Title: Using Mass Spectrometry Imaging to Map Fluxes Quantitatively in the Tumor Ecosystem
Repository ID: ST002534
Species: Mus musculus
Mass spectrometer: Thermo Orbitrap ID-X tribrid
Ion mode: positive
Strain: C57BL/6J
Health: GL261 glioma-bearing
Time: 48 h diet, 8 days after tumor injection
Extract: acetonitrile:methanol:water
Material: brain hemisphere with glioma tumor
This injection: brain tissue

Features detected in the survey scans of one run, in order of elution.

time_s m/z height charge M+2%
158 138.091 1.6e4 - -
158 68.530 1.2e4 - -
158 256.064 1.2e4 - -
158 116.143 1.1e4 - -
158 68.781 8.7e3 - -
158 108.068 7.7e3 - -
160 119.035 6.1e4 - -
160 137.059 5.9e4 1 -
160 141.078 3.2e4 - -
160 377.094 1.2e4 - -
160 268.069 1.0e4 - -
160 273.103 9.8e3 - -
160 481.198 9.5e3 - -
162 271.107 5.6e4 - -
162 277.129 5.5e4 1 -
162 273.109 4.6e4 1 -
162 480.195 1.8e4 - -
162 543.187 1.7e4 - -
162 482.202 1.5e4 - -
162 449.058 1.2e4 - -
162 213.095 1.1e4 - -
164 112.050 1.8e4 - -
164 218.138 1.6e4 - -
164 220.145 1.6e4 - -
164 219.142 1.4e4 - -
164 88.112 1.4e4 - -
164 786.600 1.2e4 - -
164 528.032 1.1e4 - -
164 749.530 7.6e3 - -
165 173.477 5.9e4 - -
165 93.040 3.7e4 - -
165 138.091 2.4e4 - -
165 114.091 2.0e4 - -
165 100.076 9.0e3 - -
165 834.601 9.0e3 - -
165 116.037 6.2e3 - -
167 130.159 2.3e4 - -
167 203.085 1.8e4 - -
167 774.542 7.7e3 - -
167 166.086 6.5e3 - -
